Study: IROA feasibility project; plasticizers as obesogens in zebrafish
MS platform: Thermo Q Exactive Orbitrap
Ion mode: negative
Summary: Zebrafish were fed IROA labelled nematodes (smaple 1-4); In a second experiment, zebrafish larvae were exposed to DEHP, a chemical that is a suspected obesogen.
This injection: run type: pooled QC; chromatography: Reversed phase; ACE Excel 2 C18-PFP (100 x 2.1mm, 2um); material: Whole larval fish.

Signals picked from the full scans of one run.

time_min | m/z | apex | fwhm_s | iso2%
2.79 | 167.046 | 2.4e5 | 5 | -
2.79 | 89.074 | 1.5e5 | 3 | -
2.79 | 88.899 | 1.4e5 | 1 | -
2.79 | 418.904 | 1.1e5 | 249 | -
2.81 | 89.010 | 1.7e5 | 8 | -
2.82 | 100.988 | 7.4e4 | 5 | -
2.84 | 225.063 | 9.1e4 | 15 | -
2.87 | 88.899 | 1.1e5 | 2 | -
2.87 | 160.044 | 1.5e5 | 5 | -
2.88 | 115.040 | 3.2e5 | 10 | -
2.89 | 88.965 | 1.7e5 | 23 | -
2.89 | 100.988 | 7.2e4 | 3 | -
2.90 | 233.103 | 7.8e4 | 7 | -
2.91 | 242.943 | 9.4e4 | 46 | -
2.92 | 188.913 | 6.3e4 | 50 | -
2.93 | 161.045 | 4.4e5 | 9 | -
2.93 | 137.036 | 2.0e5 | 5 | -
2.93 | 164.927 | 8.7e4 | 51 | -
2.94 | 88.899 | 1.3e5 | 1 | -
2.97 | 100.988 | 7.8e4 | 4 | -
2.98 | 72.992 | 1.8e5 | 6 | -
2.99 | 89.075 | 1.6e5 | 2 | -
2.99 | 88.899 | 1.5e5 | 2 | -
3.00 | 240.928 | 8.1e4 | 47 | -
3.01 | 88.966 | 1.5e5 | 3 | -
3.03 | 89.075 | 1.8e5 | 1 | -
3.03 | 88.899 | 1.3e5 | 1 | -
3.05 | 147.066 | 8.7e4 | 5 | -
3.07 | 100.988 | 6.8e4 | 6 | -
3.09 | 172.061 | 6.3e4 | 5 | -
3.12 | 151.026 | 5.1e5 | 4 | -
3.12 | 89.076 | 8.7e4 | 2 | -
3.12 | 241.022 | 8.5e4 | 4 | -
3.13 | 88.901 | 1.2e5 | 2 | -
3.13 | 88.899 | 1.2e5 | 2 | -
3.14 | 72.992 | 1.9e5 | 10 | -
3.15 | 89.075 | 1.3e5 | 3 | -
3.16 | 88.965 | 1.5e5 | 8 | -
3.17 | 89.011 | 1.0e5 | 3 | -
3.18 | 287.026 | 2.6e5 | 4 | -
3.18 | 309.010 | 1.1e5 | 5 | -
3.18 | 166.013 | 6.2e4 | 5 | -
3.20 | 89.010 | 1.7e5 | 28 | -
3.21 | 89.024 | 4.8e5 | 2 | -
3.21 | 72.992 | 1.7e5 | 4 | -
3.23 | 89.024 | 4.8e5 | 17 | -
3.23 | 88.902 | 9.2e4 | 2 | -
3.24 | 89.075 | 1.9e5 | 3 | -
3.24 | 72.992 | 1.6e5 | 3 | -
3.25 | 88.899 | 1.6e5 | 1 | -
3.27 | 89.011 | 1.4e5 | 3 | -
3.28 | 89.075 | 1.4e5 | 2 | -
3.28 | 88.899 | 1.4e5 | 2 | -
3.29 | 89.076 | 7.2e4 | 2 | -
3.34 | 72.992 | 1.8e5 | 4 | -
3.35 | 88.899 | 1.1e5 | 1 | -
3.36 | 316.041 | 6.9e4 | 9 | -
3.36 | 89.076 | 6.4e4 | 2 | -
3.37 | 100.988 | 1.3e5 | 7 | -
3.37 | 210.972 | 1.0e5 | 8 | -
3.37 | 231.135 | 6.7e4 | 3 | -
3.37 | 132.995 | 2.5e5 | 6 | -
3.37 | 89.075 | 1.5e5 | 3 | -
3.38 | 72.993 | 2.1e5 | 25 | -
3.38 | 88.899 | 1.0e5 | 1 | -
3.38 | 389.143 | 1.0e5 | 5 | -
3.38 | 445.093 | 7.1e4 | 5 | -
3.38 | 310.025 | 2.0e5 | 8 | -
3.38 | 238.025 | 1.6e5 | 7 | -
3.38 | 133.014 | 1.5e5 | 8 | -
3.38 | 224.056 | 1.0e5 | 5 | -
3.38 | 198.077 | 8.9e4 | 5 | -
3.38 | 361.140 | 7.5e4 | 4 | -
3.38 | 156.996 | 6.7e4 | 3 | -
3.38 | 242.067 | 3.0e5 | 5 | -
3.38 | 296.059 | 6.4e4 | 4 | 15
3.38 | 134.990 | 6.2e4 | 3 | -
3.39 | 354.015 | 1.0e5 | 6 | -
3.39 | 292.044 | 2.2e5 | 6 | -
3.39 | 128.981 | 7.9e4 | 253 | -
3.40 | 117.986 | 1.4e5 | 241 | -
3.40 | 249.057 | 9.3e4 | 8 | -
3.40 | 196.062 | 6.2e4 | 4 | -
3.41 | 89.075 | 1.7e5 | 2 | -
3.41 | 88.901 | 8.5e4 | 2 | -
3.42 | 89.076 | 1.6e5 | 1 | -
3.43 | 88.899 | 1.3e5 | 3 | -
3.44 | 204.980 | 1.3e5 | 5 | -
3.45 | 129.019 | 5.1e5 | 5 | -
3.45 | 144.066 | 1.1e5 | 6 | -
3.46 | 177.023 | 1.0e5 | 5 | -
3.47 | 100.988 | 7.7e4 | 3 | -
3.48 | 121.030 | 1.1e5 | 35 | -
3.48 | 89.076 | 7.3e4 | 2 | -
3.49 | 89.011 | 1.4e5 | 3 | -
3.50 | 88.901 | 1.2e5 | 1 | -
3.52 | 89.024 | 3.9e5 | 2 | -
3.52 | 188.986 | 6.8e4 | 4 | -
3.53 | 100.988 | 7.6e4 | 2 | -
3.55 | 89.024 | 3.9e5 | 8 | -
3.56 | 88.899 | 1.5e5 | 3 | -
3.56 | 89.075 | 2.0e5 | 2 | -
3.58 | 197.068 | 1.5e5 | 5 | -
3.58 | 100.988 | 6.4e4 | 3 | -
3.59 | 115.040 | 3.1e5 | 5 | -
3.59 | 191.056 | 3.1e5 | 5 | -
3.61 | 161.045 | 7.1e4 | 6 | -
3.61 | 145.051 | 3.4e5 | 11 | -
3.62 | 100.988 | 6.3e4 | 2 | -
3.64 | 89.009 | 1.7e5 | 21 | -
3.65 | 89.011 | 1.2e5 | 3 | -
3.67 | 100.988 | 6.8e4 | 1 | -
3.69 | 117.056 | 1.2e5 | 5 | -
3.69 | 88.899 | 1.4e5 | 5 | -
3.70 | 89.075 | 2.0e5 | 3 | -
3.70 | 100.988 | 7.8e4 | 6 | -
3.70 | 202.941 | 6.8e4 | 239 | -
3.70 | 89.024 | 3.5e5 | 2 | -
3.70 | 88.901 | 1.1e5 | 1 | -
3.73 | 89.010 | 1.6e5 | 6 | -
3.75 | 89.024 | 3.4e5 | 3 | -
3.75 | 88.899 | 6.9e4 | 1 | -
3.77 | 114.056 | 9.3e4 | 6 | -
3.78 | 72.993 | 1.6e5 | 2 | -
3.79 | 88.901 | 1.0e5 | 3 | -
3.80 | 100.988 | 6.7e4 | 1 | -
3.80 | 89.076 | 1.6e5 | 1 | -
3.80 | 88.965 | 1.7e5 | 37 | -
3.81 | 89.074 | 1.4e5 | 3 | -
3.81 | 88.899 | 1.4e5 | 2 | -
3.86 | 100.988 | 6.8e4 | 5 | -
3.86 | 89.024 | 3.4e5 | 5 | -
3.89 | 89.075 | 1.8e5 | 1 | -
3.90 | 88.899 | 1.6e5 | 2 | -
3.93 | 100.988 | 6.7e4 | 5 | -
3.96 | 84.990 | 1.2e5 | 294 | -
3.96 | 88.899 | 1.1e5 | 2 | -
3.99 | 72.993 | 1.6e5 | 12 | -
3.99 | 167.021 | 8.1e4 | 5 | -
4.02 | 185.043 | 9.7e4 | 5 | -
4.03 | 88.901 | 1.1e5 | 1 | -
4.05 | 261.027 | 6.2e4 | 5 | -
4.05 | 89.075 | 2.0e5 | 1 | -
4.05 | 88.899 | 1.2e5 | 1 | -
4.06 | 260.024 | 5.1e5 | 6 | -
4.06 | 89.076 | 1.0e5 | 2 | -
4.06 | 100.988 | 7.8e4 | 10 | -
4.11 | 72.993 | 1.7e5 | 13 | -
4.11 | 88.899 | 1.5e5 | 2 | -
4.12 | 89.075 | 1.7e5 | 2 | -
4.15 | 89.075 | 1.4e5 | 1 | -
4.19 | 100.988 | 7.3e4 | 2 | -
4.21 | 89.076 | 1.7e5 | 2 | -
4.21 | 88.966 | 1.5e5 | 2 | -
4.22 | 89.075 | 1.8e5 | 2 | -
4.22 | 100.988 | 6.5e4 | 3 | -
4.22 | 88.899 | 1.8e5 | 2 | -
4.24 | 89.011 | 1.4e5 | 4 | -
4.26 | 100.988 | 6.4e4 | 1 | -
4.28 | 89.076 | 6.3e4 | 2 | -
4.30 | 188.913 | 6.2e4 | 149 | -
4.30 | 88.901 | 1.2e5 | 1 | -
4.33 | 72.993 | 1.6e5 | 8 | -
4.33 | 100.988 | 7.7e4 | 6 | -
4.34 | 89.024 | 2.7e5 | 5 | -
4.36 | 72.993 | 1.7e5 | 10 | -
4.37 | 88.965 | 1.7e5 | 31 | -
4.38 | 88.899 | 1.7e5 | 4 | -
4.38 | 100.988 | 7.4e4 | 1 | -
4.38 | 88.902 | 1.0e5 | 2 | -
4.39 | 89.075 | 2.1e5 | 4 | -
4.41 | 89.024 | 2.5e5 | 3 | -
4.42 | 89.024 | 2.6e5 | 4 | -
4.48 | 89.075 | 1.9e5 | 2 | -
4.48 | 88.902 | 1.1e5 | 1 | -
4.49 | 312.942 | 1.7e5 | 264 | -
4.49 | 88.899 | 1.7e5 | 3 | -
4.50 | 89.009 | 1.8e5 | 83 | -
4.51 | 89.024 | 2.4e5 | 3 | -
4.53 | 218.946 | 2.5e5 | 171 | -
4.54 | 89.024 | 2.4e5 | 2 | -
4.54 | 146.961 | 1.9e5 | 236 | -
4.55 | 100.988 | 7.9e4 | 11 | -
4.55 | 88.965 | 1.7e5 | 5 | -
4.56 | 262.935 | 2.3e5 | 237 | -
4.57 | 100.988 | 8.1e4 | 12 | -
4.58 | 89.075 | 1.6e5 | 6 | -
4.58 | 88.899 | 1.4e5 | 2 | -
4.61 | 72.993 | 1.8e5 | 5 | -
4.61 | 178.984 | 1.4e5 | 244 | -
4.61 | 216.930 | 1.0e5 | 253 | -
4.61 | 88.901 | 9.5e4 | 2 | -
4.63 | 199.023 | 6.5e4 | 6 | -
4.64 | 88.899 | 1.4e5 | 2 | -
4.66 | 89.076 | 8.7e4 | 2 | -
4.69 | 334.920 | 7.0e4 | 241 | -
4.69 | 88.899 | 1.3e5 | 2 | -
4.74 | 88.965 | 1.8e5 | 20 | -
4.74 | 72.993 | 1.7e5 | 8 | -
4.80 | 89.075 | 1.8e5 | 2 | -
4.80 | 88.899 | 1.1e5 | 2 | -
4.80 | 88.901 | 1.6e5 | 1 | -
4.81 | 100.988 | 7.1e4 | 5 | -
4.81 | 89.011 | 1.3e5 | 3 | -
4.85 | 117.056 | 1.4e5 | 6 | -
4.85 | 90.992 | 3.2e5 | 38 | -
4.88 | 240.928 | 8.5e4 | 167 | -
4.88 | 89.075 | 2.1e5 | 2 | -
4.89 | 88.899 | 1.6e5 | 2 | -
4.90 | 232.028 | 8.7e4 | 6 | -
4.95 | 197.056 | 1.2e5 | 8 | -
4.95 | 88.899 | 1.0e5 | 1 | -
4.97 | 89.024 | 2.2e5 | 3 | -
4.97 | 208.065 | 8.0e4 | 6 | -
4.98 | 156.975 | 4.4e5 | 278 | -
4.99 | 72.992 | 1.6e5 | 12 | -
5.02 | 89.075 | 1.4e5 | 1 | -
5.02 | 88.901 | 1.1e5 | 2 | -
5.03 | 90.992 | 3.6e5 | 9 | -
5.04 | 89.011 | 1.5e5 | 3 | -
5.04 | 89.024 | 2.1e5 | 7 | -
5.05 | 382.098 | 2.5e5 | 10 | -
5.07 | 89.075 | 1.5e5 | 1 | -
5.07 | 88.965 | 1.8e5 | 9 | -
5.07 | 100.988 | 8.5e4 | 19 | -
5.07 | 72.992 | 1.7e5 | 6 | -
5.08 | 89.075 | 1.9e5 | 1 | -
5.08 | 232.974 | 1.4e5 | 21 | -
5.08 | 88.901 | 1.0e5 | 3 | -
5.08 | 132.995 | 6.2e4 | 18 | -
5.09 | 88.899 | 1.4e5 | 3 | -
5.12 | 190.928 | 9.2e4 | 168 | -
5.13 | 89.011 | 1.5e5 | 3 | -
5.13 | 72.992 | 1.6e5 | 5 | -
5.14 | 88.899 | 1.1e5 | 1 | -
5.16 | 88.965 | 1.7e5 | 11 | -
5.16 | 89.075 | 2.4e5 | 2 | -
5.17 | 88.899 | 1.7e5 | 2 | -
5.17 | 100.988 | 6.8e4 | 2 | -
5.20 | 100.988 | 8.3e4 | 4 | -
5.21 | 88.901 | 1.0e5 | 1 | -
5.21 | 117.056 | 1.0e5 | 6 | -
5.24 | 89.074 | 1.5e5 | 2 | -
5.24 | 186.965 | 9.0e4 | 248 | -
5.29 | 228.959 | 2.2e5 | 253 | -
5.29 | 89.075 | 2.1e5 | 2 | -
5.29 | 72.993 | 1.6e5 | 8 | -
5.29 | 88.902 | 1.1e5 | 2 | -
5.29 | 88.965 | 1.7e5 | 19 | -
5.29 | 100.988 | 7.6e4 | 4 | -
5.30 | 88.899 | 1.7e5 | 2 | -
5.33 | 204.980 | 1.5e5 | 8 | -
5.33 | 90.992 | 3.2e5 | 17 | -
5.34 | 89.077 | 6.4e4 | 2 | -
5.35 | 88.901 | 1.2e5 | 1 | -
5.39 | 88.966 | 1.7e5 | 3 | -
5.42 | 92.007 | 7.8e4 | 67 | -
5.42 | 89.011 | 1.5e5 | 2 | -
5.44 | 100.988 | 8.1e4 | 11 | -
5.44 | 88.902 | 7.9e4 | 2 | -
5.45 | 172.940 | 1.6e5 | 236 | -
5.47 | 89.075 | 1.8e5 | 2 | -
5.48 | 88.899 | 1.6e5 | 2 | -
5.49 | 88.901 | 9.4e4 | 1 | -
5.50 | 181.037 | 8.0e4 | 7 | -
5.51 | 182.045 | 3.6e5 | 7 | -
5.52 | 100.988 | 7.7e4 | 1 | -
5.54 | 100.988 | 8.1e4 | 7 | -
5.56 | 89.074 | 1.4e5 | 2 | -
5.56 | 88.966 | 1.5e5 | 7 | -
5.56 | 88.899 | 1.3e5 | 1 | -
5.57 | 89.076 | 1.2e5 | 1 | -
5.59 | 89.075 | 1.2e5 | 2 | -
5.61 | 90.992 | 3.2e5 | 49 | -
5.62 | 88.901 | 1.1e5 | 5 | -
5.66 | 100.988 | 8.0e4 | 4 | -
5.68 | 89.075 | 1.4e5 | 2 | -
5.69 | 89.076 | 1.1e5 | 1 | -
5.69 | 88.899 | 1.2e5 | 3 | -
5.70 | 185.043 | 6.2e4 | 5 | -
5.74 | 175.061 | 1.0e5 | 5 | -
5.74 | 100.988 | 6.2e4 | 13 | -
5.75 | 208.065 | 4.5e5 | 6 | 5
5.76 | 89.075 | 1.3e5 | 1 | -
5.77 | 88.901 | 7.4e4 | 1 | -
5.85 | 89.075 | 1.2e5 | 1 | -
5.87 | 245.114 | 9.6e4 | 4 | -
5.88 | 88.901 | 1.2e5 | 1 | -
5.88 | 88.899 | 8.2e4 | 4 | -
5.89 | 88.965 | 1.3e5 | 3 | -
5.90 | 89.075 | 1.4e5 | 2 | -
5.90 | 161.045 | 7.0e4 | 6 | -
5.91 | 71.050 | 7.5e4 | 5 | -
5.91 | 257.100 | 7.0e4 | 3 | -
5.91 | 185.043 | 4.1e5 | 6 | -
5.92 | 247.014 | 1.4e5 | 5 | -
5.92 | 175.014 | 6.8e4 | 5 | -
5.92 | 229.033 | 1.3e5 | 6 | -
5.93 | 131.035 | 1.2e5 | 5 | -
5.97 | 147.066 | 1.0e5 | 4 | -
5.98 | 88.965 | 1.1e5 | 4 | -
6.00 | 89.075 | 8.2e4 | 2 | -
6.00 | 198.936 | 1.3e5 | 169 | -
6.00 | 88.899 | 8.4e4 | 3 | -
6.05 | 257.078 | 1.3e5 | 3 | -
6.05 | 303.084 | 9.5e4 | 3 | -
6.05 | 88.899 | 8.2e4 | 2 | -
6.06 | 92.025 | 8.5e4 | 12 | -
6.06 | 89.075 | 1.6e5 | 2 | -
6.06 | 131.035 | 7.0e4 | 3 | -
6.07 | 84.008 | 2.1e5 | 15 | -
6.07 | 88.901 | 7.5e4 | 2 | -
6.08 | 88.966 | 1.1e5 | 4 | -
6.08 | 92.025 | 8.2e4 | 1 | -
6.08 | 146.010 | 6.6e4 | 51 | -
6.09 | 92.007 | 6.7e4 | 2 | -
6.10 | 92.025 | 9.2e4 | 2 | -
6.10 | 103.014 | 6.8e4 | 111 | -
6.11 | 267.074 | 5.0e5 | 2 | 1
6.11 | 89.075 | 7.1e4 | 3 | -
6.13 | 148.025 | 1.2e5 | 55 | -
6.14 | 242.943 | 1.3e5 | 166 | -
6.14 | 92.025 | 8.2e4 | 1 | -
6.16 | 142.087 | 6.8e4 | 4 | -
6.16 | 169.098 | 6.5e4 | 4 | -
6.16 | 180.052 | 9.8e4 | 2 | -
6.17 | 92.025 | 8.9e4 | 1 | -
6.18 | 187.061 | 4.9e5 | 3 | 1
6.19 | 159.066 | 1.6e5 | 3 | -
6.19 | 92.025 | 9.3e4 | 2 | -
6.19 | 146.939 | 8.3e4 | 170 | -
6.21 | 164.927 | 1.0e5 | 166 | -
6.21 | 271.031 | 1.4e5 | 3 | -
6.23 | 89.075 | 1.0e5 | 3 | -
6.23 | 88.899 | 8.9e4 | 1 | -
6.24 | 139.015 | 6.5e4 | 58 | -
6.25 | 351.133 | 1.7e5 | 4 | -
6.25 | 97.004 | 1.2e5 | 5 | -
6.25 | 92.025 | 1.2e5 | 2 | -
6.25 | 132.030 | 1.2e5 | 75 | -
6.25 | 99.019 | 1.0e5 | 24 | -
6.25 | 338.020 | 7.8e4 | 5 | -
6.25 | 169.026 | 7.3e4 | 56 | -
6.25 | 362.017 | 6.4e4 | 6 | -
6.25 | 138.031 | 1.6e5 | 9 | -
6.25 | 112.004 | 1.1e5 | 57 | -
6.25 | 180.066 | 1.1e5 | 3 | -
6.25 | 316.068 | 8.4e4 | 4 | -
6.25 | 419.120 | 6.9e4 | 3 | -
6.26 | 219.088 | 4.2e5 | 2 | 2
6.26 | 171.041 | 8.3e4 | 58 | -
6.26 | 144.030 | 8.0e4 | 58 | -
6.26 | 142.015 | 6.5e4 | 44 | -
6.26 | 222.030 | 1.2e5 | 5 | -
6.26 | 132.995 | 1.0e5 | 4 | -
6.26 | 255.048 | 6.7e4 | 3 | -
6.27 | 147.045 | 1.6e5 | 4 | -
6.27 | 276.049 | 1.5e5 | 5 | -
6.27 | 300.046 | 1.4e5 | 5 | -
6.27 | 413.101 | 1.2e5 | 4 | -
6.27 | 238.079 | 1.1e5 | 4 | -
6.27 | 226.072 | 7.4e4 | 3 | -
6.27 | 165.069 | 6.3e4 | 4 | -
6.27 | 294.028 | 3.9e5 | 5 | -
6.27 | 166.077 | 7.4e4 | 4 | -
6.28 | 130.014 | 3.7e5 | 56 | -
6.28 | 103.003 | 2.9e5 | 58 | -
6.28 | 261.091 | 2.4e5 | 2 | -
6.28 | 89.024 | 2.1e5 | 72 | -
6.28 | 114.019 | 1.7e5 | 82 | -
6.28 | 118.015 | 1.3e5 | 88 | -
6.29 | 98.024 | 1.2e5 | 18 | -
6.29 | 157.025 | 9.9e4 | 65 | -
6.29 | 141.019 | 1.9e5 | 3 | -
6.29 | 92.007 | 7.5e4 | 11 | -
6.30 | 83.025 | 2.8e5 | 17 | -
6.30 | 112.999 | 8.0e4 | 154 | -
6.31 | 197.068 | 2.3e5 | 2 | -
6.31 | 92.025 | 1.2e5 | 4 | -
6.32 | 89.024 | 2.0e5 | 4 | -
6.32 | 102.020 | 1.0e5 | 66 | -
6.32 | 174.059 | 2.7e5 | 3 | 5
6.33 | 394.075 | 8.3e4 | 2 | -
6.34 | 416.084 | 2.1e5 | 2 | 5
6.34 | 92.025 | 1.0e5 | 2 | -
6.34 | 348.070 | 8.1e4 | 2 | -
6.35 | 88.965 | 8.3e4 | 8 | -
6.36 | 159.066 | 1.7e5 | 3 | -
6.36 | 89.075 | 7.6e4 | 1 | -
6.38 | 233.029 | 7.9e4 | 2 | -
6.41 | 210.078 | 7.9e4 | 2 | -
6.42 | 92.025 | 1.1e5 | 2 | -
6.44 | 92.025 | 1.1e5 | 2 | -
6.44 | 88.966 | 6.4e4 | 3 | -
6.45 | 89.075 | 6.5e4 | 4 | -
6.45 | 257.078 | 6.3e4 | 2 | -
6.46 | 99.019 | 1.0e5 | 2 | -
6.47 | 84.008 | 3.2e5 | 80 | -
6.47 | 173.045 | 2.5e5 | 3 | -
6.47 | 92.007 | 7.6e4 | 17 | -
